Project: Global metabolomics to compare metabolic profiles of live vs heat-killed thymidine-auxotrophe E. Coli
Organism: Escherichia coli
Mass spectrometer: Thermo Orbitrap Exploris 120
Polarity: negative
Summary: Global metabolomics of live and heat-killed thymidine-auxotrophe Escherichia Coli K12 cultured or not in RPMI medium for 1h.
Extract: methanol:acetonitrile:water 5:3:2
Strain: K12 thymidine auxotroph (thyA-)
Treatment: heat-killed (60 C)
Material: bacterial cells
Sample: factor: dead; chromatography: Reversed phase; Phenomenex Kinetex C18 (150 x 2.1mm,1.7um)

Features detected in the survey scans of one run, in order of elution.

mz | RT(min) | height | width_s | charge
126.965 | 0.31 | 5.6e5 | 1 | -
141.017 | 0.31 | 5.2e5 | 2 | -
127.001 | 0.31 | 3.4e5 | 5 | -
102.957 | 0.31 | 8.1e4 | 15 | -
93.021 | 0.33 | 1.3e5 | 7 | -
141.017 | 0.33 | 5.1e5 | 2 | -
126.965 | 0.33 | 5.6e5 | 5 | -
116.972 | 0.34 | 1.1e5 | 7 | -
98.025 | 0.35 | 1.0e5 | 4 | -
117.929 | 0.36 | 1.7e5 | 2 | -
89.024 | 0.36 | 1.4e5 | 2 | -
158.893 | 0.36 | 1.0e5 | 3 | -
136.892 | 0.37 | 1.7e5 | 8 | -
117.929 | 0.38 | 1.8e5 | 2 | -
141.017 | 0.39 | 5.3e5 | 3 | -
127.001 | 0.39 | 3.4e5 | 2 | -
103.040 | 0.39 | 2.3e5 | 3 | -
98.025 | 0.39 | 9.4e4 | 4 | -
143.916 | 0.40 | 1.1e5 | 1 | -
126.965 | 0.40 | 5.4e5 | 3 | -
147.959 | 0.40 | 8.2e4 | 4 | -
89.024 | 0.41 | 1.3e5 | 2 | -
158.893 | 0.41 | 1.0e5 | 1 | -
127.001 | 0.41 | 3.4e5 | 1 | -
207.942 | 0.41 | 6.9e4 | 7 | -
134.895 | 0.42 | 3.6e5 | 1 | -
112.986 | 0.42 | 2.1e5 | 7 | -
89.024 | 0.42 | 1.5e5 | 1 | -
141.017 | 0.42 | 5.1e5 | 2 | -
162.893 | 0.42 | 2.8e5 | 2 | -
117.929 | 0.42 | 1.8e5 | 5 | -
143.916 | 0.42 | 1.3e5 | 9 | -
176.950 | 0.43 | 9.5e4 | 14 | -
89.024 | 0.44 | 1.6e5 | 2 | -
118.927 | 0.44 | 5.4e4 | 13 | -
134.895 | 0.44 | 4.2e5 | 1 | -
116.972 | 0.44 | 1.2e5 | 9 | -
126.965 | 0.45 | 5.4e5 | 1 | -
141.017 | 0.45 | 4.9e5 | 2 | -
158.893 | 0.47 | 1.1e5 | 5 | -
112.986 | 0.48 | 2.0e5 | 5 | -
141.017 | 0.49 | 5.0e5 | 1 | -
524.627 | 0.49 | 1.0e5 | 2 | 2
516.629 | 0.49 | 9.3e4 | 2 | 2
595.664 | 0.49 | 3.9e5 | 2 | 2
587.666 | 0.49 | 1.3e5 | 2 | 2
808.623 | 0.50 | 3.3e5 | 2 | 3
188.972 | 0.50 | 1.4e5 | 17 | -
98.025 | 0.50 | 1.1e5 | 6 | -
668.165 | 0.50 | 1.2e5 | 2 | 3
921.725 | 0.50 | 1.2e5 | 2 | 2
860.221 | 0.50 | 8.1e4 | 2 | 2
941.247 | 0.50 | 7.1e4 | 2 | 2
442.651 | 0.50 | 6.5e4 | 2 | 2
177.968 | 0.51 | 4.1e5 | 22 | -
127.001 | 0.51 | 3.4e5 | 4 | -
822.627 | 0.51 | 1.2e5 | 2 | 3
614.148 | 0.51 | 6.8e4 | 2 | 3
141.017 | 0.51 | 5.1e5 | 4 | -
207.942 | 0.51 | 8.1e4 | 6 | -
906.228 | 0.52 | 8.1e4 | 2 | 2
844.723 | 0.52 | 1.2e5 | 2 | 2
925.750 | 0.52 | 1.0e5 | 2 | 2
127.001 | 0.53 | 3.3e5 | 2 | -
162.893 | 0.53 | 2.9e5 | 13 | -
307.034 | 0.54 | 7.6e4 | 2 | 2
136.892 | 0.55 | 4.8e5 | 2 | -
324.037 | 0.55 | 1.2e5 | 1 | -
212.910 | 0.55 | 5.4e4 | 1 | -
78.959 | 0.56 | 6.8e5 | 1 | -
534.582 | 0.56 | 8.9e4 | 2 | -
225.840 | 0.56 | 5.5e5 | 1 | -
94.925 | 0.56 | 2.7e5 | 1 | -
160.842 | 0.56 | 2.6e5 | 2 | -
314.906 | 0.56 | 1.6e5 | 2 | -
336.887 | 0.56 | 8.9e4 | 2 | -
412.882 | 0.56 | 6.5e4 | 2 | -
197.895 | 0.56 | 7.5e5 | 2 | 1
146.046 | 0.56 | 5.3e5 | 2 | -
178.884 | 0.56 | 3.4e5 | 1 | -
274.872 | 0.56 | 2.6e5 | 2 | -
198.893 | 0.56 | 1.8e5 | 2 | -
292.924 | 0.56 | 1.8e5 | 1 | -
191.020 | 0.56 | 1.7e5 | 2 | -
98.967 | 0.56 | 1.3e5 | 4 | -
198.918 | 0.56 | 1.1e5 | 2 | -
274.887 | 0.56 | 7.8e4 | 2 | -
200.986 | 0.56 | 6.7e4 | 2 | -
132.030 | 0.56 | 6.1e4 | 2 | -
296.820 | 0.56 | 6.1e4 | 1 | -
385.818 | 0.56 | 5.6e4 | 2 | -
322.045 | 0.56 | 5.5e4 | 2 | -
489.056 | 0.56 | 5.5e4 | 2 | -
192.959 | 0.56 | 5.3e4 | 4 | -
154.928 | 0.57 | 6.2e5 | 2 | -
287.841 | 0.57 | 5.0e5 | 2 | -
155.866 | 0.57 | 4.1e5 | 3 | -
169.831 | 0.57 | 4.1e5 | 2 | -
191.861 | 0.57 | 3.6e5 | 1 | -
208.935 | 0.57 | 3.5e5 | 2 | -
